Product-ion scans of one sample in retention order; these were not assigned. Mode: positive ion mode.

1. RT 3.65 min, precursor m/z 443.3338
(443.3335,9999),
(297.1820,1804),
(299.1984,1233),
(411.2562,1200),
(157.1020,1077),
(151.1110,1061),
(145.0990,1001),
(315.1957,883),
(199.1083,813),
(335.1778,705),
(351.1728,614),
(253.1406,608),
(149.1338,603),
(149.0576,592),
(298.1911,592),
(169.0975,582),
(189.1284,582),
(171.0803,560)

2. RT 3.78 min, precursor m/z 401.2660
(401.2666,9999),
(235.1298,2998),
(399.2454,2673),
(325.1983,2248),
(359.2159,2037),
(357.2022,1379),
(399.3073,1244),
(171.0838,1230),
(193.0866,1139),
(145.0989,1068),
(358.2110,828),
(185.1004,820),
(269.1898,763),
(326.2032,686),
(157.0985,672),
(241.0512,637),
(343.2088,587),
(195.1010,566)

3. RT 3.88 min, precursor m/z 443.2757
(443.2757,9999),
(245.1149,7372),
(183.1173,4909),
(384.1464,4005),
(207.1358,3665),
(297.1858,3525),
(159.0796,3407),
(383.1439,3205),
(163.0734,3047),
(259.1343,3047),
(161.0948,2745),
(411.2511,2645),
(159.1177,2604),
(179.1056,2465),
(269.1833,2465),
(171.0789,2424),
(185.1321,2344),
(149.0927,2264)

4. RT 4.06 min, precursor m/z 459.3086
(457.3506,9999),
(459.3078,5737),
(457.3013,1312),
(199.1094,690),
(169.0981,514),
(201.1279,503),
(275.1609,443),
(213.1243,440),
(185.0942,436),
(171.0809,426),
(215.1480,415),
(289.1740,412),
(189.1234,401)

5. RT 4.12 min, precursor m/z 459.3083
(459.3089,9999),
(457.3496,6782),
(245.1167,931),
(183.1165,673),
(333.1626,604),
(173.0974,583),
(201.1272,568),
(199.1092,529),
(401.2668,525),
(145.0654,471),
(145.0982,442),
(185.0936,406),
(171.0822,392),
(425.2707,392),
(151.1108,388),
(155.0838,388),
(189.0925,388),
(269.1881,374)

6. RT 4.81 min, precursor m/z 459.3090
(205.0828,9999),
(459.3074,8168),
(457.3478,1500),
(206.0860,971),
(457.2917,835),
(217.1206,453),
(163.0763,416)

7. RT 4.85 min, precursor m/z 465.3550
(465.3535,9999),
(161.1294,1011),
(159.0792,1005),
(163.1480,1005),
(149.0965,933),
(147.0808,868),
(175.0733,856),
(203.1809,829),
(145.0982,790),
(297.1265,738),
(179.1031,720),
(463.3029,674),
(199.1128,654),
(463.3472,654),
(161.0954,603),
(191.0697,603),
(299.0608,603),
(237.1065,590)

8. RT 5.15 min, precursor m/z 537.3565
(259.1302,9999),
(233.1158,3186),
(173.0957,1703),
(251.1264,1422),
(161.0945,1306),
(149.0566,1169),
(234.1206,1042),
(169.0978,1020),
(535.3622,1003),
(203.1767,998),
(147.0791,942),
(173.1344,931),
(175.1472,854),
(171.1188,827),
(171.0786,816),
(221.0771,816),
(323.2731,799),
(215.1083,778)

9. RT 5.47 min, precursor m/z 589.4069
(343.2244,9999),
(344.2279,2384),
(257.1504,2091),
(315.1961,998),
(587.3919,459),
(258.1556,424)

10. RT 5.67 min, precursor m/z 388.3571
(149.0225,9999),
(388.3565,7558),
(170.1530,2304),
(147.1154,2228),
(245.2253,2152),
(184.1703,2004),
(224.2001,1932),
(198.1820,1827),
(156.1368,1484),
(196.1681,1260),
(145.1000,1135),
(210.1835,1131),
(161.0954,1011),
(287.2355,1002),
(262.2172,882),
(312.3252,830),
(182.1527,825),
(238.2154,816)

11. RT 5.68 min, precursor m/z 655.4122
(315.1956,9999),
(297.1849,4438),
(255.1743,2844),
(316.1991,2436),
(245.1172,1960),
(147.0788,1455),
(195.0998,1415),
(279.1742,1295),
(233.1190,1269),
(355.1889,1260),
(351.1683,1174),
(145.0998,1130),
(171.1156,1097),
(653.3639,1097),
(199.1129,1089),
(269.1897,1044),
(259.1321,1009),
(185.0959,992)

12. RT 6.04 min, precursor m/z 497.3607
(497.3617,9999),
(209.1166,1898),
(327.2283,1124),
(210.1214,271),
(328.2369,248),
(179.1423,219),
(181.1582,213),
(495.5767,204),
(494.5773,172),
(301.2137,167),
(341.2051,163),
(189.1270,160),
(494.3876,151),
(161.1297,148),
(175.1460,145),
(181.0811,143),
(495.3496,139),
(251.1279,134)

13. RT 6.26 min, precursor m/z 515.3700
(515.3707,9999),
(212.2006,4641),
(205.0837,3569),
(512.3777,2439),
(223.2067,2036),
(205.1943,1943),
(237.2242,1473),
(163.1466,1308),
(149.1317,1266),
(153.1257,1194),
(195.1741,1172),
(513.3823,1117),
(219.2084,940),
(213.1010,774),
(513.3580,774),
(161.0907,690),
(177.1643,690),
(213.2052,677)

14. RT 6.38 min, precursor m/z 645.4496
(645.4510,9999),
(341.2089,8744),
(643.4348,2744),
(342.2083,1789),
(339.1923,881),
(299.2005,771),
(301.2125,728),
(642.4279,726),
(171.1164,611),
(327.2248,566),
(147.0836,492),
(323.2002,411),
(169.1013,406),
(371.1538,384),
(199.1138,368)

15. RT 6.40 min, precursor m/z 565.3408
(529.3659,9999),
(565.3419,4616),
(530.3701,2900),
(243.1145,2070),
(207.1382,1589),
(341.2129,874),
(245.1124,673),
(531.3732,665),
(280.2275,616),
(147.0783,572),
(175.1490,429),
(208.1403,415),
(244.1195,401)

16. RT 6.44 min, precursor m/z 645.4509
(645.4495,9999),
(341.2088,6088),
(342.2130,1548),
(327.2322,366),
(219.0986,347),
(643.4374,307),
(323.1992,255)

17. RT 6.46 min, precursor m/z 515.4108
(212.2013,9999),
(195.1739,3047),
(177.1639,2311),
(203.1803,1411),
(213.2043,1269),
(230.2119,1261),
(287.2371,1199),
(149.1304,1027),
(147.1142,878),
(269.2226,789),
(223.2064,749),
(305.2456,741),
(513.4005,727),
(185.1332,639),
(187.1099,591),
(161.1323,586),
(189.1602,573),
(205.1914,454)

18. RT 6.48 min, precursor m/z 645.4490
(645.4496,9999),
(341.2086,7890),
(342.2130,1383),
(643.4550,560),
(327.2289,440),
(323.1976,424),
(545.3630,341),
(145.1013,326)

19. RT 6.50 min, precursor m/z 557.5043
(240.2323,9999),
(271.2749,5302),
(358.3101,4848),
(265.2525,4624),
(501.4660,2383),
(241.2354,1949),
(519.4772,1927),
(237.2202,1701),
(254.2467,1611),
(149.1314,1362),
(375.3390,1361),
(266.2558,1357),
(344.2941,1354),
(247.2419,1078),
(520.4825,922),
(219.2097,915),
(557.5016,904),
(272.2775,865)

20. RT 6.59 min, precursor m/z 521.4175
(521.4189,9999),
(212.2013,1225),
(518.3733,1102),
(213.2041,894),
(165.0910,784),
(519.3665,555),
(159.1157,417),
(179.0676,376),
(177.1658,367),
(479.3722,367),
(181.0913,327),
(519.3067,327)

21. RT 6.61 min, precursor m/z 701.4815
(701.4770,9999),
(415.2452,2140),
(397.2390,964),
(341.2078,909),
(699.4662,892),
(699.5231,668),
(373.2017,613),
(355.1876,597),
(416.2445,564),
(698.5061,554),
(659.4247,518),
(301.2072,432),
(297.1843,412),
(149.0569,355),
(229.1204,332),
(660.4293,326),
(342.2133,324),
(145.0993,312)

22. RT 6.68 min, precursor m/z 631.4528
(343.2241,9999),
(344.2270,2605),
(257.1497,1871),
(629.4681,772),
(181.0829,713),
(283.2066,637),
(235.1698,450),
(243.1312,438),
(258.1559,415),
(157.1001,412)

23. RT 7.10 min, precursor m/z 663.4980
(323.1974,9999),
(627.4384,9892),
(628.4408,5102),
(299.2010,3049),
(317.2121,2272),
(201.1278,2187),
(324.1997,1787),
(301.2155,1592),
(327.2279,1507),
(199.1121,1329),
(187.1454,1280),
(169.1010,1241),
(185.0956,973),
(629.4456,934),
(171.1182,925),
(245.1518,907),
(359.2504,893),
(163.1484,818)

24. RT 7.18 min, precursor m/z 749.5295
(411.3235,9999),
(749.5276,3225),
(412.3289,1926),
(337.2489,1280),
(305.2492,1198),
(319.2415,712),
(229.1583,626),
(306.2502,578),
(227.1438,464),
(227.1798,421)

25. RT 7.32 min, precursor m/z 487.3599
(487.3593,9999)

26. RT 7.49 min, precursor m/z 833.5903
(833.5883,9999),
(831.6438,115),
(830.6177,97)

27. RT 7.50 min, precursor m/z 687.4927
(687.4963,9999),
(383.2534,4575),
(685.5148,976),
(384.2544,799),
(341.2106,485)

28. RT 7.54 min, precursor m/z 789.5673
(789.5668,9999),
(786.5839,196),
(787.6172,162)

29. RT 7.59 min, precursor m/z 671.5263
(671.5301,9999)

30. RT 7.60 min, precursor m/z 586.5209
(282.2808,9999),
(300.2911,9848),
(301.2943,1933),
(283.2836,1614),
(147.1190,459),
(586.5248,411)

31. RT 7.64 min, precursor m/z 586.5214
(300.2915,9999),
(282.2798,9784),
(301.2974,1837),
(283.2824,1662),
(156.1402,479)

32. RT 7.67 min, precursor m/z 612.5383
(308.2961,9999),
(310.3103,4045),
(309.3005,1806),
(198.1858,499),
(311.3148,479),
(327.3416,441)

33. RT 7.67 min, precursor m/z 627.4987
(627.5019,9999),
(342.3363,1224),
(324.3221,1169),
(343.3410,507),
(625.4080,452),
(151.1098,419)

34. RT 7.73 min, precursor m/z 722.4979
(551.3307,9999),
(607.3953,9389),
(495.2703,9159),
(663.4585,8412),
(608.3988,4541),
(664.4608,3681),
(552.3359,3247),
(496.2762,2954),
(439.2039,2486),
(609.3993,994),
(665.4650,767),
(553.3433,622),
(497.2786,589),
(685.4499,565)

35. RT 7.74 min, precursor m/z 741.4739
(607.3966,9999),
(551.3329,9613),
(495.2695,7880),
(663.4592,6855),
(608.3997,4702),
(552.3372,3733),
(664.4646,2212),
(496.2697,2197),
(439.2085,1185),
(553.3379,963),
(609.4070,796),
(665.4603,504)

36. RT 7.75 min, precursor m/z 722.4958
(551.3322,9999),
(607.3945,9218),
(495.2696,8627),
(663.4583,5561),
(552.3362,4170),
(608.3983,3484),
(496.2720,3352),
(664.4626,3103),
(439.2035,1636),
(685.4427,1130),
(553.3392,869),
(665.4655,846),
(497.2731,676),
(609.3969,643),
(440.2073,454)

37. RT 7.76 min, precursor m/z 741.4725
(551.3315,9999),
(495.2680,8437),
(607.3935,7240),
(663.4565,4274),
(608.3961,3308),
(552.3351,3242),
(664.4617,2798),
(496.2734,1961),
(439.2053,1243),
(609.3971,1041),
(497.2768,672),
(553.3453,577)

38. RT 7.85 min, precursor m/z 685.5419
(685.5434,9999),
(685.4431,819)

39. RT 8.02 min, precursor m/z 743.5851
(743.5833,9999),
(365.2468,1881),
(669.4907,1865),
(383.2601,626),
(343.2633,598),
(670.4962,582),
(366.2562,431)

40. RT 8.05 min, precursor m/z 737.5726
(737.5726,9999),
(567.4403,2607),
(568.4378,995),
(582.4575,967),
(581.4526,621),
(735.5710,483)

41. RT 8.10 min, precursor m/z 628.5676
(324.3286,9999),
(342.3393,3938),
(325.3306,2182),
(343.3411,1089),
(203.1765,541)

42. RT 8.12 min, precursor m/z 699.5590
(699.5560,9999),
(211.0949,144)

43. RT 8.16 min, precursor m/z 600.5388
(296.2970,9999),
(297.2982,2002),
(314.3080,1355)

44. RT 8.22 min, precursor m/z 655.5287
(655.5321,9999),
(352.3591,4543),
(350.3427,1379),
(351.3485,1181),
(353.3630,1106)

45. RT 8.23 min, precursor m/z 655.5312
(655.5300,9999),
(352.3595,9369),
(353.3594,2074),
(350.3393,1285),
(149.1307,433),
(354.3660,419),
(170.1509,384)

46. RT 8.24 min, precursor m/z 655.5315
(352.3593,9999),
(655.5293,4455),
(353.3604,1576),
(350.3456,442)

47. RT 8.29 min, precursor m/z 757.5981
(757.6012,9999),
(683.4912,1178),
(755.5389,516)

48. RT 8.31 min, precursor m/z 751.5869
(751.5864,9999),
(567.4398,1510),
(581.4554,1289),
(568.4510,640)

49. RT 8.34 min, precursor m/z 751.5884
(751.5912,9999),
(581.4598,1955),
(567.4351,1942),
(582.4588,938),
(749.5680,532)

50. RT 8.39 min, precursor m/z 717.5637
(714.5757,9999),
(715.5775,2866),
(717.5639,410)

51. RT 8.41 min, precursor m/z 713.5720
(713.5740,9999),
(710.5324,134)

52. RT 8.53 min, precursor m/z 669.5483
(669.5474,9999)

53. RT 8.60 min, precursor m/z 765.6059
(765.6048,9999),
(567.4440,1874),
(581.4538,1218),
(582.4621,789),
(568.4431,511)

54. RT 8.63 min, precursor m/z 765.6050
(765.6025,9999),
(567.4465,1700),
(581.4574,1283),
(568.4453,1079),
(582.4584,620),
(461.3637,384)

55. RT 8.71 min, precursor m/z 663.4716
(663.4691,9999),
(359.2954,3479),
(327.2360,1779),
(661.4605,1129)

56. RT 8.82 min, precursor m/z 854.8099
(365.3535,9999),
(600.5823,6430),
(618.5992,5678),
(294.2789,4253),
(854.8061,3713),
(619.6003,2756),
(601.5828,2646),
(366.3566,2092),
(602.5783,806),
(620.6001,518)

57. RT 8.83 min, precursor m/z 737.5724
(737.5768,9999),
(553.4182,1749),
(327.2305,529),
(554.4219,504)

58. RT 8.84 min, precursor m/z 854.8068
(365.3539,9999),
(600.5881,4897),
(618.5984,3554),
(854.8115,3459),
(294.2784,2856),
(601.5814,2705),
(619.5980,1708),
(366.3572,1529),
(620.6024,802),
(602.5935,633)

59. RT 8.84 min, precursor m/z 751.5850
(751.5898,9999),
(447.3423,816),
(497.3723,721),
(498.3615,622),
(539.4212,588),
(327.2298,479)

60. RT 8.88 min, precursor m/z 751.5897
(751.5892,9999),
(497.3607,1020),
(447.3522,809),
(483.3506,604),
(581.4614,604),
(498.3672,424)

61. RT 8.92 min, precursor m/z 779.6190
(779.6196,9999),
(582.4584,1429),
(581.4626,1278),
(567.4393,936),
(475.3790,648),
(568.4475,562),
(609.4860,436),
(610.4872,374)

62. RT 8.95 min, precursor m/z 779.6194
(779.6190,9999),
(567.4417,1810),
(581.4554,1465),
(568.4440,575),
(582.4623,435),
(475.3790,235),
(777.6023,200),
(583.4648,168)

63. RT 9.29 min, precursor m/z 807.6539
(807.6494,9999)

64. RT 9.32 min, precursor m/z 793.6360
(793.6366,9999),
(581.4571,2536),
(582.4550,848),
(489.3904,539)

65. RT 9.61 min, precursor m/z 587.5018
(587.5023,9999)

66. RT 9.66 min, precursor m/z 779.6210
(779.6210,9999),
(475.3725,954),
(525.3928,757),
(777.6491,348),
(511.3784,331)

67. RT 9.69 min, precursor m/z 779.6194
(779.6199,9999),
(475.3825,1024),
(525.3910,664),
(511.3806,616),
(581.4504,560)

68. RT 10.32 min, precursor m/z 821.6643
(821.6653,9999),
(567.4377,2441),
(568.4391,735),
(569.4392,233)

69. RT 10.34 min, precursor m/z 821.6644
(821.6625,9999),
(567.4384,2350),
(568.4472,943),
(569.4463,542)

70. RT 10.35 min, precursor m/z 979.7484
(305.2482,9999),
(943.7736,5624),
(635.5020,5019),
(944.7776,3659),
(291.2652,2052),
(636.5103,1931),
(327.2295,1770),
(979.7519,1703),
(306.2493,1575),
(945.7885,1251),
(287.2343,1137),
(613.5183,1063),
(345.2437,821),
(277.2552,734),
(331.2613,734),
(513.4342,700),
(614.5303,652),
(165.1224,585)

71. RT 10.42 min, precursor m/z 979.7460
(305.2481,9999),
(943.7737,6518),
(635.5028,4523),
(944.7793,3130),
(306.2470,2397),
(291.2681,2079),
(636.5045,2009),
(945.7811,1715),
(327.2282,1332),
(979.7531,1280),
(345.2375,1075),
(613.5161,925),
(163.1462,888),
(277.2505,813),
(307.2620,809),
(235.1704,804),
(331.2603,635),
(292.2717,617)

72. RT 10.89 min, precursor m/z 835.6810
(835.6801,9999),
(581.4572,1723),
(567.4358,956),
(582.4633,541),
(568.4489,368),
(583.4591,218)

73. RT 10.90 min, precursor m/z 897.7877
(897.7901,9999),
(895.7746,1493),
(573.4877,810),
(601.5182,695),
(894.7672,532),
(602.5358,496)

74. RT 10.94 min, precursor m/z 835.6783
(835.6796,9999),
(581.4523,1429),
(567.4399,1203),
(568.4444,507),
(582.4585,442),
(583.4564,113),
(569.4493,108),
(164.0754,74)

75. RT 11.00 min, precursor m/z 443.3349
(443.3351,9999),
(181.0797,508),
(441.3185,412),
(197.1186,337),
(441.2759,289),
(179.1062,286),
(197.0829,282)

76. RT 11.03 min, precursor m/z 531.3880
(531.3883,9999),
(529.3613,325),
(529.4606,281),
(181.0885,271),
(361.2561,221)

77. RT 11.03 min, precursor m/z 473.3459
(473.3431,9999),
(471.3348,674),
(173.0829,625)

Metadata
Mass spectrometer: maXis
Study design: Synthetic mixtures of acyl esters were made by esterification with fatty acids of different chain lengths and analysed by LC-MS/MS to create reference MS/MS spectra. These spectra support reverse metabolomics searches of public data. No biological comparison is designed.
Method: LC-MS/MS, maXis Q-ToF, positive mode
Run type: standard
Material: synthetic acyl ester mixture with fatty acid C20:4
Title: Synthetic mixtures of acyl esters
